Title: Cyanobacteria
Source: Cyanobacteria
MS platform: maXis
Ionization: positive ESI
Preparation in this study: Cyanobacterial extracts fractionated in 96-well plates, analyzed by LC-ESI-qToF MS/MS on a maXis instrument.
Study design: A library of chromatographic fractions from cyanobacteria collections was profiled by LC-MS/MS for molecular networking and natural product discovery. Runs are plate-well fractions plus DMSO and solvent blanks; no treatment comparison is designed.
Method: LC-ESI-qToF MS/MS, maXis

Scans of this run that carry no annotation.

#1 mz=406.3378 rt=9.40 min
{peak 97.0601 / 336; peak 97.9682 / 336; peak 109.0985 / 412; peak 126.0302 / 361; peak 133.1002 / 353; peak 139.0715 / 361; peak 140.1086 / 336; peak 144.0872 / 336; peak 159.1170 / 336; peak 171.1200 / 563; peak 195.0985 / 361; peak 197.0466 / 353; peak 210.0934 / 370; peak 213.1218 / 437; peak 235.1110 / 412; peak 237.1045 / 403; peak 262.2140 / 386; peak 281.2400 / 361; peak 301.2465 / 386; peak 305.2635 / 420; peak 317.1999 / 395; peak 319.2143 / 361; peak 323.2738 / 428; peak 341.1456 / 403; peak 341.2265 / 336; peak 344.1888 / 395; peak 349.2624 / 428; peak 363.1813 / 395; peak 363.2135 / 428; peak 363.2804 / 999; peak 368.2110 / 370; peak 388.3148 / 344; peak 394.2043 / 898; peak 403.2669 / 420; peak 404.2785 / 772; peak 404.3141 / 697}

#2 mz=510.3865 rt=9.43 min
{peak 122.0957 / 58; peak 178.1027 / 68; peak 193.0831 / 82; peak 196.7816 / 82; peak 218.1080 / 69; peak 221.1186 / 62; peak 235.1394 / 68; peak 237.0712 / 60; peak 249.1437 / 84; peak 257.2014 / 57; peak 271.1164 / 58; peak 273.1685 / 65; peak 282.3097 / 92; peak 307.8918 / 63; peak 308.1468 / 58; peak 324.1736 / 118; peak 342.1844 / 999; peak 343.1850 / 227; peak 344.1871 / 134; peak 347.7434 / 61; peak 349.2296 / 58; peak 349.2614 / 108; peak 359.2650 / 62; peak 364.7559 / 69; peak 367.2061 / 70; peak 383.2722 / 61; peak 385.2820 / 60; peak 394.1182 / 69; peak 433.3272 / 58; peak 447.1873 / 66; peak 495.3760 / 74; peak 507.3057 / 111; peak 507.3640 / 76; peak 508.3600 / 154; peak 508.4272 / 70; peak 508.5801 / 606}

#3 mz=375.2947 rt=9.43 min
{peak 93.0707 / 495; peak 105.0685 / 560; peak 136.0837 / 411; peak 145.0999 / 430; peak 145.9234 / 589; peak 147.1111 / 383; peak 152.9864 / 392; peak 181.1087 / 402; peak 203.1846 / 411; peak 204.1589 / 532; peak 207.1129 / 373; peak 219.0467 / 420; peak 226.1614 / 457; peak 242.1670 / 411; peak 246.1508 / 504; peak 246.1883 / 411; peak 277.1667 / 504; peak 281.1905 / 589; peak 285.1392 / 383; peak 295.2561 / 439; peak 297.2842 / 523; peak 315.2623 / 420; peak 330.2505 / 411; peak 331.3510 / 486; peak 333.2754 / 999; peak 334.2957 / 392; peak 335.1514 / 589; peak 335.2003 / 766; peak 335.3008 / 635; peak 336.0228 / 476; peak 341.1389 / 383; peak 351.1067 / 476; peak 354.1939 / 439; peak 358.2547 / 430; peak 373.2320 / 850; peak 373.2735 / 710}

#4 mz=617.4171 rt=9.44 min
{peak 135.0409 / 34; peak 178.0939 / 39; peak 187.1474 / 41; peak 203.1059 / 31; peak 206.0887 / 32; peak 211.0383 / 35; peak 241.1460 / 36; peak 249.1443 / 41; peak 250.1451 / 34; peak 260.0500 / 32; peak 262.1566 / 31; peak 263.1566 / 51; peak 278.1749 / 36; peak 279.1218 / 79; peak 279.1916 / 39; peak 289.1768 / 48; peak 321.2390 / 999; peak 322.2411 / 251; peak 323.2502 / 57; peak 349.3152 / 31; peak 357.2520 / 40; peak 358.2443 / 37; peak 359.2550 / 71; peak 360.2565 / 53; peak 361.2677 / 56; peak 363.2484 / 37; peak 373.2366 / 41; peak 374.2389 / 54; peak 445.0811 / 33; peak 515.3712 / 84; peak 516.3770 / 50; peak 571.3954 / 43; peak 572.4160 / 31; peak 573.4107 / 69; peak 615.4114 / 104; peak 617.4144 / 57}

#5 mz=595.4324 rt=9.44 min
{peak 122.0913 / 95; peak 123.0255 / 96; peak 131.0807 / 91; peak 182.0877 / 93; peak 208.1472 / 144; peak 225.1270 / 98; peak 228.1623 / 96; peak 237.1468 / 222; peak 238.1499 / 138; peak 249.1452 / 999; peak 249.1860 / 88; peak 250.1492 / 303; peak 253.1398 / 91; peak 263.1739 / 98; peak 279.1949 / 119; peak 281.0871 / 91; peak 283.1506 / 95; peak 310.9411 / 95; peak 321.2336 / 172; peak 333.2387 / 151; peak 334.2490 / 98; peak 335.2561 / 576; peak 336.2555 / 108; peak 341.2394 / 115; peak 360.7718 / 98; peak 396.7343 / 96; peak 403.2584 / 96; peak 408.2618 / 103; peak 412.2960 / 160; peak 423.3073 / 323; peak 424.3185 / 93; peak 448.2765 / 93; peak 549.4322 / 196; peak 551.3680 / 100; peak 592.3636 / 115; peak 593.3732 / 184}

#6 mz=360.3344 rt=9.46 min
{peak 91.0578 / 325; peak 105.0685 / 999; peak 107.0832 / 264; peak 109.1007 / 411; peak 122.0963 / 938; peak 124.0695 / 270; peak 138.0946 / 288; peak 149.0273 / 362; peak 159.0770 / 258; peak 164.9823 / 307; peak 189.1647 / 313; peak 206.1485 / 503; peak 214.0673 / 288; peak 214.9681 / 294; peak 219.1760 / 264; peak 219.2025 / 264; peak 231.0995 / 380; peak 233.1828 / 258; peak 235.1961 / 356; peak 239.1717 / 307; peak 247.2040 / 276; peak 248.2126 / 264; peak 255.9959 / 282; peak 268.1942 / 294; peak 268.7421 / 288; peak 277.2193 / 264; peak 288.1547 / 276; peak 291.1932 / 264; peak 316.1779 / 300; peak 316.2309 / 325; peak 323.6964 / 319; peak 337.1762 / 307; peak 342.2017 / 258; peak 358.1254 / 380; peak 358.2350 / 417; peak 358.2702 / 858}

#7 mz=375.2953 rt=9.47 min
{peak 105.0702 / 382; peak 119.0838 / 414; peak 121.0925 / 398; peak 131.0851 / 333; peak 133.0544 / 325; peak 149.0217 / 438; peak 153.0552 / 365; peak 157.0202 / 398; peak 167.1084 / 341; peak 187.0763 / 365; peak 213.0813 / 365; peak 225.0879 / 317; peak 237.7610 / 365; peak 245.0619 / 357; peak 255.9799 / 382; peak 259.2031 / 341; peak 273.1813 / 398; peak 274.1790 / 382; peak 277.2591 / 333; peak 281.1434 / 398; peak 288.1952 / 341; peak 297.1191 / 357; peak 298.2626 / 414; peak 299.2086 / 317; peak 315.2725 / 634; peak 316.2946 / 504; peak 319.9190 / 374; peak 321.0984 / 357; peak 333.1572 / 333; peak 333.2780 / 544; peak 347.9657 / 349; peak 354.1598 / 333; peak 355.2939 / 349; peak 372.8200 / 333; peak 373.2702 / 999; peak 373.3076 / 333}

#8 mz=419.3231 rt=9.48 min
{peak 131.0805 / 176; peak 147.1133 / 180; peak 174.0958 / 184; peak 189.1591 / 203; peak 204.1472 / 172; peak 225.1535 / 168; peak 226.1341 / 172; peak 232.1720 / 165; peak 233.1889 / 168; peak 238.1600 / 222; peak 248.1687 / 249; peak 253.1188 / 218; peak 261.2578 / 207; peak 275.1718 / 180; peak 275.2081 / 168; peak 281.2435 / 165; peak 291.1830 / 184; peak 311.2039 / 172; peak 321.2368 / 321; peak 322.2398 / 180; peak 326.2186 / 207; peak 349.2682 / 999; peak 350.2768 / 306; peak 351.2180 / 176; peak 353.2350 / 184; peak 355.2580 / 172; peak 358.1849 / 184; peak 359.3173 / 203; peak 371.1961 / 172; peak 371.2551 / 276; peak 379.1374 / 172; peak 389.3786 / 187; peak 413.2174 / 199; peak 417.1727 / 191; peak 417.3006 / 643; peak 417.4451 / 184}

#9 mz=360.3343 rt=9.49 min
{peak 50.0080 / 408; peak 77.0889 / 306; peak 105.0690 / 999; peak 106.0865 / 326; peak 117.0638 / 279; peak 118.0738 / 360; peak 122.0958 / 985; peak 127.1141 / 340; peak 140.9840 / 292; peak 143.0785 / 346; peak 149.0217 / 306; peak 161.1294 / 292; peak 177.1236 / 279; peak 183.1229 / 292; peak 189.1123 / 346; peak 191.1021 / 279; peak 200.1178 / 299; peak 220.1642 / 286; peak 225.1416 / 292; peak 245.9944 / 292; peak 256.2639 / 292; peak 267.2605 / 455; peak 273.1352 / 306; peak 273.2141 / 292; peak 281.2506 / 299; peak 297.7884 / 313; peak 299.2585 / 286; peak 316.2344 / 279; peak 317.2141 / 306; peak 318.2550 / 286; peak 319.2500 / 286; peak 320.2501 / 286; peak 321.2330 / 530; peak 358.1938 / 286; peak 358.2711 / 965; peak 358.3167 / 381}

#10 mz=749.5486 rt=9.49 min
{peak 147.0409 / 117; peak 147.1229 / 108; peak 162.9764 / 114; peak 197.0830 / 112; peak 221.1132 / 142; peak 229.1140 / 108; peak 231.1192 / 114; peak 246.1786 / 108; peak 249.1416 / 108; peak 260.1588 / 108; peak 314.1814 / 179; peak 341.2391 / 119; peak 343.1801 / 108; peak 349.2673 / 366; peak 350.2699 / 181; peak 351.1696 / 119; peak 359.2569 / 112; peak 364.2917 / 164; peak 374.2479 / 114; peak 411.2829 / 142; peak 413.3016 / 300; peak 425.2412 / 142; peak 425.2921 / 127; peak 449.3181 / 121; peak 457.1789 / 119; peak 479.2838 / 110; peak 482.3241 / 144; peak 549.3655 / 129; peak 693.3370 / 110; peak 694.3447 / 137; peak 709.3772 / 999; peak 710.3853 / 404; peak 711.3787 / 489; peak 712.3764 / 110; peak 747.4689 / 154; peak 747.5291 / 129}

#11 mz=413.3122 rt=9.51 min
{peak 97.0644 / 168; peak 111.1205 / 143; peak 130.9897 / 134; peak 133.0983 / 208; peak 145.1020 / 140; peak 147.0726 / 134; peak 151.1287 / 157; peak 161.1299 / 146; peak 162.0761 / 180; peak 175.1430 / 151; peak 179.1350 / 157; peak 190.9942 / 151; peak 195.1347 / 148; peak 205.1557 / 154; peak 213.1487 / 166; peak 217.1921 / 148; peak 223.1457 / 143; peak 234.2118 / 151; peak 239.0861 / 237; peak 251.1968 / 360; peak 287.1056 / 137; peak 293.1317 / 174; peak 311.3593 / 163; peak 327.1428 / 137; peak 334.1469 / 154; peak 339.1391 / 160; peak 345.1026 / 148; peak 349.2700 / 400; peak 350.2747 / 177; peak 371.2508 / 157; peak 374.2492 / 154; peak 375.1881 / 157; peak 393.3659 / 146; peak 397.3233 / 197; peak 411.2356 / 226; peak 411.2873 / 999}

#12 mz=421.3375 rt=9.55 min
{peak 77.9300 / 32; peak 101.0555 / 31; peak 131.9730 / 42; peak 137.1304 / 54; peak 143.1071 / 31; peak 146.1036 / 30; peak 187.0328 / 40; peak 217.1183 / 30; peak 239.0025 / 30; peak 240.2626 / 31; peak 241.1550 / 31; peak 257.2362 / 37; peak 263.2308 / 38; peak 271.0964 / 30; peak 299.2706 / 30; peak 301.2137 / 34; peak 313.1641 / 34; peak 316.7621 / 30; peak 321.2375 / 334; peak 322.2414 / 174; peak 331.2165 / 32; peak 335.2298 / 41; peak 341.1903 / 46; peak 349.2887 / 32; peak 351.2836 / 57; peak 353.2335 / 46; peak 359.0986 / 30; peak 361.2668 / 30; peak 375.7040 / 37; peak 379.2639 / 33; peak 383.2046 / 37; peak 414.8143 / 31; peak 415.7715 / 33; peak 419.1560 / 31; peak 419.2613 / 66; peak 419.3109 / 999}

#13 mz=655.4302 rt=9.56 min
{peak 164.1449 / 93; peak 165.1290 / 95; peak 192.1133 / 159; peak 216.0053 / 95; peak 218.1323 / 95; peak 250.1446 / 158; peak 257.1532 / 108; peak 289.1779 / 267; peak 313.1767 / 115; peak 315.2394 / 176; peak 319.1494 / 151; peak 320.1520 / 116; peak 321.1631 / 141; peak 321.2378 / 999; peak 322.2451 / 219; peak 329.2074 / 440; peak 329.2468 / 196; peak 333.2553 / 91; peak 351.2837 / 133; peak 353.2149 / 148; peak 357.2367 / 115; peak 359.2489 / 214; peak 363.2783 / 103; peak 375.2682 / 90; peak 383.2539 / 108; peak 385.2671 / 111; peak 403.2490 / 144; peak 553.3853 / 284; peak 554.3815 / 151; peak 555.4009 / 108; peak 609.4135 / 186; peak 611.4048 / 118; peak 623.2036 / 101; peak 652.4125 / 106; peak 652.4498 / 105; peak 653.3933 / 262}

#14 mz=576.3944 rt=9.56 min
{peak 109.1049 / 199; peak 135.0385 / 211; peak 161.1446 / 218; peak 175.1170 / 211; peak 223.1631 / 234; peak 235.1290 / 260; peak 247.1320 / 383; peak 248.1728 / 601; peak 249.1436 / 819; peak 250.1489 / 245; peak 275.1917 / 211; peak 277.1732 / 203; peak 288.2054 / 283; peak 289.1780 / 498; peak 290.1794 / 375; peak 297.1672 / 214; peak 347.2459 / 371; peak 357.2395 / 299; peak 361.2708 / 211; peak 379.2191 / 207; peak 402.2554 / 211; peak 409.2746 / 256; peak 415.3144 / 498; peak 419.3114 / 260; peak 511.3048 / 230; peak 527.3641 / 299; peak 529.3837 / 999; peak 529.4743 / 214; peak 530.3885 / 436; peak 531.3720 / 237; peak 538.3778 / 226; peak 561.5696 / 222; peak 573.3294 / 325; peak 573.3802 / 387; peak 574.3712 / 390; peak 574.4150 / 433}

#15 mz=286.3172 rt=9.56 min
{peak 91.0578 / 543; peak 127.1411 / 543; peak 136.1137 / 500; peak 170.9822 / 514; peak 177.1025 / 571; peak 189.1565 / 543; peak 196.8875 / 528; peak 198.2191 / 799; peak 206.0228 / 642; peak 207.1929 / 528; peak 215.1958 / 514; peak 216.1984 / 571; peak 229.2154 / 600; peak 266.2486 / 571; peak 268.2953 / 514; peak 284.2933 / 999}

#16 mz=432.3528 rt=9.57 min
{peak 107.0818 / 251; peak 123.1157 / 284; peak 127.1433 / 295; peak 134.0780 / 289; peak 139.0670 / 322; peak 149.0947 / 273; peak 153.0281 / 317; peak 161.1357 / 459; peak 162.1366 / 246; peak 163.1072 / 246; peak 170.9978 / 246; peak 171.1016 / 289; peak 173.0374 / 360; peak 184.9834 / 289; peak 239.0548 / 278; peak 249.1837 / 803; peak 250.1929 / 251; peak 275.2841 / 284; peak 285.0414 / 289; peak 289.2074 / 268; peak 291.2322 / 677; peak 299.1467 / 295; peak 303.1982 / 442; peak 321.2330 / 410; peak 322.2515 / 273; peak 345.2719 / 420; peak 346.2526 / 251; peak 349.2776 / 442; peak 351.2813 / 339; peak 353.2315 / 262; peak 358.2769 / 322; peak 363.2840 / 530; peak 375.1472 / 999; peak 391.2623 / 268; peak 429.3192 / 295; peak 430.3349 / 803}

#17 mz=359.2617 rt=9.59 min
{peak 128.0673 / 290; peak 143.0818 / 290; peak 147.1156 / 290; peak 149.1310 / 297; peak 165.1254 / 329; peak 169.1031 / 271; peak 171.1227 / 690; peak 187.1483 / 284; peak 191.0498 / 335; peak 196.1369 / 277; peak 198.1303 / 264; peak 207.1641 / 277; peak 210.1339 / 284; peak 215.1811 / 348; peak 216.1924 / 342; peak 226.9519 / 400; peak 232.0596 / 271; peak 242.1170 / 322; peak 257.1945 / 335; peak 263.0559 / 284; peak 263.2658 / 284; peak 267.2985 / 355; peak 269.2250 / 303; peak 271.0438 / 284; peak 282.2423 / 264; peak 285.1790 / 290; peak 297.0332 / 316; peak 306.1614 / 322; peak 315.2320 / 284; peak 318.2514 / 309; peak 318.7309 / 329; peak 321.2410 / 464; peak 332.6922 / 284; peak 338.1635 / 264; peak 353.6841 / 284; peak 357.2393 / 999}

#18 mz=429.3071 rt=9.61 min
{peak 123.1139 / 461; peak 129.0674 / 461; peak 135.1151 / 490; peak 139.0790 / 451; peak 141.0506 / 519; peak 167.1036 / 423; peak 169.0802 / 538; peak 243.1408 / 490; peak 249.1861 / 845; peak 253.1828 / 423; peak 255.0992 / 451; peak 262.1471 / 432; peak 265.2012 / 519; peak 269.2160 / 451; peak 270.2862 / 451; peak 292.2273 / 432; peak 306.7058 / 432; peak 315.2498 / 480; peak 317.2406 / 432; peak 321.2703 / 423; peak 324.2023 / 634; peak 329.6687 / 547; peak 343.2305 / 461; peak 343.2637 / 442; peak 363.2936 / 797; peak 364.2885 / 692; peak 369.2746 / 826; peak 386.1345 / 490; peak 387.2460 / 470; peak 393.2300 / 567; peak 396.3146 / 538; peak 418.9154 / 490; peak 426.3065 / 624; peak 426.4034 / 480; peak 427.3145 / 999; peak 427.3540 / 615}

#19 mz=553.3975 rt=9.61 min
{peak 137.0607 / 436; peak 137.1260 / 436; peak 147.0823 / 495; peak 151.1067 / 418; peak 162.0587 / 786; peak 179.0497 / 709; peak 187.1530 / 436; peak 191.1026 / 418; peak 193.1275 / 453; peak 196.1263 / 418; peak 231.1787 / 436; peak 233.1125 / 999; peak 243.2028 / 410; peak 244.0758 / 572; peak 258.2855 / 649; peak 267.2341 / 743; peak 273.1333 / 470; peak 287.1595 / 410; peak 294.1698 / 418; peak 295.1538 / 410; peak 300.1706 / 478; peak 320.2295 / 444; peak 333.1361 / 478; peak 333.1979 / 436; peak 344.1935 / 436; peak 345.2023 / 589; peak 360.2884 / 410; peak 367.1931 / 478; peak 379.2469 / 410; peak 417.2550 / 478; peak 418.2649 / 418; peak 451.3642 / 427; peak 476.3310 / 436; peak 543.3641 / 589; peak 551.3372 / 589; peak 551.3755 / 581}

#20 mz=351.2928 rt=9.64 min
{peak 189.0210 / 30; peak 222.9827 / 28; peak 225.9881 / 58; peak 235.9972 / 23; peak 346.9293 / 21; peak 349.2709 / 999}

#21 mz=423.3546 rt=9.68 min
{peak 46.9691 / 183; peak 117.0660 / 199; peak 143.0785 / 183; peak 147.0892 / 254; peak 158.9906 / 211; peak 171.0941 / 230; peak 172.1161 / 207; peak 175.0056 / 230; peak 175.9944 / 183; peak 179.0333 / 176; peak 195.1209 / 203; peak 199.1111 / 183; peak 202.9972 / 218; peak 211.1999 / 176; peak 227.1259 / 215; peak 232.1506 / 218; peak 267.2400 / 179; peak 313.2120 / 179; peak 321.2404 / 195; peak 325.1088 / 234; peak 326.3461 / 269; peak 341.1958 / 183; peak 343.1864 / 312; peak 358.2466 / 215; peak 359.2062 / 281; peak 362.2017 / 191; peak 364.2880 / 179; peak 369.3349 / 176; peak 377.2180 / 328; peak 386.2705 / 187; peak 387.2764 / 183; peak 400.2380 / 230; peak 412.6686 / 187; peak 420.3157 / 421; peak 421.2034 / 187; peak 421.3213 / 999}

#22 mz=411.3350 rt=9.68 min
{peak 91.1110 / 574; peak 107.0831 / 370; peak 109.0612 / 433; peak 119.0903 / 464; peak 123.0452 / 370; peak 125.0602 / 385; peak 125.1404 / 385; peak 133.1003 / 794; peak 157.1025 / 417; peak 159.9115 / 393; peak 161.0915 / 417; peak 172.1396 / 440; peak 180.0868 / 535; peak 189.1646 / 668; peak 191.0692 / 448; peak 199.0522 / 433; peak 209.1306 / 440; peak 213.0668 / 401; peak 241.1193 / 393; peak 271.1750 / 377; peak 275.1751 / 401; peak 278.2815 / 385; peak 285.1845 / 425; peak 286.1908 / 841; peak 287.1184 / 440; peak 287.1951 / 393; peak 287.2237 / 393; peak 303.1531 / 385; peak 327.2332 / 393; peak 341.2401 / 479; peak 349.3370 / 440; peak 393.2726 / 377; peak 393.3100 / 535; peak 409.1835 / 566; peak 409.2672 / 794; peak 409.3188 / 999}

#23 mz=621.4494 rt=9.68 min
{peak 175.1120 / 72; peak 219.0994 / 81; peak 237.1461 / 111; peak 249.1432 / 383; peak 267.1609 / 91; peak 283.1512 / 82; peak 287.1519 / 103; peak 289.1750 / 619; peak 290.1711 / 216; peak 319.2038 / 105; peak 321.2379 / 480; peak 322.2419 / 178; peak 331.2249 / 76; peak 341.1385 / 75; peak 341.3591 / 113; peak 359.2525 / 91; peak 360.2632 / 172; peak 361.2668 / 577; peak 362.2794 / 87; peak 391.2622 / 82; peak 402.3080 / 85; peak 407.2542 / 73; peak 449.2572 / 143; peak 450.2675 / 182; peak 451.2499 / 165; peak 463.3322 / 81; peak 563.4083 / 90; peak 573.4117 / 77; peak 575.4254 / 999; peak 576.4279 / 326; peak 578.4038 / 78; peak 579.4006 / 80; peak 617.4379 / 73; peak 618.4531 / 139; peak 619.2932 / 86; peak 619.4338 / 321}

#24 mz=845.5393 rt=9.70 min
{peak 189.0913 / 250; peak 201.0934 / 232; peak 215.1376 / 205; peak 229.1156 / 328; peak 271.0901 / 205; peak 272.0988 / 271; peak 297.1789 / 274; peak 339.1592 / 247; peak 341.1329 / 999; peak 342.1357 / 364; peak 379.2232 / 229; peak 381.2345 / 265; peak 395.2964 / 220; peak 399.1515 / 208; peak 401.2504 / 208; peak 409.1963 / 635; peak 410.1990 / 511; peak 411.2062 / 286; peak 415.3150 / 235; peak 425.1942 / 214; peak 431.2497 / 247; peak 443.3178 / 241; peak 447.1998 / 205; peak 477.2603 / 954; peak 478.2621 / 367; peak 493.2552 / 331; peak 494.5578 / 253; peak 495.2540 / 217; peak 503.3034 / 238; peak 509.2481 / 298; peak 559.2943 / 322; peak 577.3112 / 316; peak 797.5257 / 211; peak 827.4989 / 286; peak 841.5247 / 250; peak 843.5165 / 487}

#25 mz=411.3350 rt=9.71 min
{peak 119.0861 / 369; peak 122.1088 / 272; peak 123.1169 / 284; peak 129.0672 / 511; peak 133.0614 / 267; peak 135.0756 / 255; peak 135.1172 / 267; peak 138.1298 / 255; peak 142.0710 / 289; peak 151.1114 / 369; peak 156.0915 / 255; peak 157.1002 / 272; peak 159.0797 / 261; peak 164.1144 / 267; peak 171.0662 / 267; peak 171.1273 / 267; peak 177.0766 / 306; peak 187.1528 / 528; peak 193.1245 / 261; peak 217.1654 / 306; peak 223.0889 / 255; peak 239.1535 / 335; peak 256.2892 / 335; peak 269.1862 / 403; peak 302.1113 / 278; peak 318.1489 / 312; peak 341.2399 / 284; peak 342.2463 / 488; peak 359.2425 / 324; peak 361.8461 / 272; peak 395.3914 / 261; peak 396.2784 / 301; peak 408.2296 / 267; peak 408.3161 / 295; peak 409.2694 / 403; peak 409.3255 / 999}

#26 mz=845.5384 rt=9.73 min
{peak 159.9120 / 211; peak 165.1273 / 283; peak 218.0541 / 371; peak 228.1537 / 195; peak 231.1345 / 521; peak 257.0806 / 345; peak 292.7143 / 195; peak 297.1818 / 257; peak 301.1080 / 257; peak 327.1190 / 345; peak 341.1350 / 865; peak 342.1398 / 296; peak 345.2131 / 290; peak 357.1695 / 276; peak 363.1656 / 205; peak 383.1711 / 247; peak 393.1673 / 211; peak 407.3033 / 345; peak 409.1932 / 999; peak 413.2509 / 241; peak 413.2959 / 286; peak 414.2645 / 276; peak 423.2111 / 221; peak 433.3326 / 264; peak 437.2568 / 199; peak 465.3018 / 225; peak 467.2359 / 215; peak 477.2616 / 592; peak 478.2623 / 325; peak 480.2751 / 208; peak 561.3148 / 264; peak 727.4051 / 257; peak 842.5247 / 267; peak 843.4763 / 250; peak 843.5414 / 276; peak 843.9438 / 228}

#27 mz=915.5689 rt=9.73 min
{peak 159.0700 / 419; peak 235.1267 / 303; peak 243.1376 / 397; peak 261.1462 / 375; peak 297.1813 / 366; peak 311.1028 / 437; peak 313.1720 / 344; peak 327.1911 / 330; peak 329.2378 / 594; peak 379.1704 / 295; peak 407.2900 / 285; peak 413.2564 / 335; peak 432.2610 / 433; peak 437.3000 / 335; peak 445.2320 / 321; peak 459.1480 / 379; peak 461.2219 / 299; peak 463.3205 / 357; peak 477.2994 / 518; peak 479.3123 / 415; peak 483.3173 / 339; peak 494.5715 / 491; peak 500.2751 / 344; peak 518.3331 / 335; peak 521.3393 / 290; peak 531.2452 / 352; peak 558.3311 / 295; peak 579.3304 / 299; peak 615.3423 / 357; peak 635.4666 / 437; peak 643.3969 / 321; peak 873.5855 / 348; peak 887.5988 / 295; peak 897.5469 / 303; peak 911.5839 / 366; peak 913.5420 / 999}

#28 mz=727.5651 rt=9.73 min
{peak 175.1168 / 274; peak 205.0789 / 371; peak 207.1391 / 278; peak 217.1147 / 354; peak 219.1364 / 312; peak 229.1167 / 375; peak 259.1303 / 320; peak 285.1776 / 426; peak 287.1950 / 295; peak 289.1680 / 257; peak 301.1337 / 261; peak 302.2114 / 270; peak 303.1892 / 270; peak 329.2440 / 999; peak 330.2496 / 295; peak 343.1829 / 354; peak 355.1655 / 392; peak 355.2580 / 961; peak 356.2637 / 316; peak 357.2404 / 282; peak 366.1969 / 282; peak 367.2570 / 303; peak 371.2516 / 308; peak 391.2084 / 282; peak 413.2520 / 404; peak 423.3310 / 291; peak 425.2574 / 316; peak 429.2918 / 320; peak 441.2381 / 346; peak 455.3105 / 367; peak 627.4410 / 354; peak 685.4516 / 379; peak 723.5182 / 367; peak 724.4586 / 270; peak 724.5162 / 392; peak 725.5126 / 674}

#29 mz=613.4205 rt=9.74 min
{peak 157.1155 / 22; peak 192.1057 / 22; peak 207.1032 / 22; peak 231.1339 / 26; peak 235.1236 / 23; peak 247.1266 / 21; peak 253.1432 / 34; peak 271.1624 / 29; peak 272.1717 / 45; peak 273.1449 / 47; peak 273.1763 / 30; peak 277.1094 / 23; peak 289.1854 / 32; peak 312.2047 / 84; peak 313.1792 / 114; peak 314.1834 / 39; peak 329.2411 / 999; peak 330.2454 / 155; peak 331.2494 / 20; peak 353.2101 / 23; peak 359.2581 / 23; peak 381.2399 / 74; peak 382.2486 / 29; peak 383.2474 / 34; peak 417.3003 / 23; peak 431.2502 / 25; peak 449.2601 / 95; peak 497.3578 / 82; peak 498.3541 / 22; peak 567.4011 / 125; peak 568.4084 / 69; peak 569.4067 / 41; peak 611.3622 / 37; peak 611.3958 / 70}

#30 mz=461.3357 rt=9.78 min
{peak 139.0789 / 169; peak 141.0481 / 166; peak 149.0220 / 160; peak 161.0034 / 172; peak 162.1343 / 156; peak 184.0078 / 163; peak 184.9832 / 160; peak 188.1153 / 169; peak 193.0831 / 268; peak 203.1627 / 156; peak 225.0674 / 163; peak 235.1538 / 198; peak 244.9876 / 156; peak 265.1740 / 546; peak 275.1986 / 230; peak 279.1925 / 198; peak 307.2186 / 568; peak 308.2185 / 303; peak 317.2404 / 230; peak 341.2419 / 999; peak 342.2442 / 195; peak 343.2524 / 166; peak 361.2394 / 166; peak 389.2930 / 172; peak 400.2265 / 160; peak 408.8212 / 179; peak 416.2066 / 156; peak 419.2791 / 274; peak 421.2883 / 172; peak 422.3032 / 185; peak 437.2997 / 214; peak 443.3712 / 281; peak 458.3621 / 568; peak 459.2204 / 239; peak 459.2419 / 287; peak 459.3604 / 306}
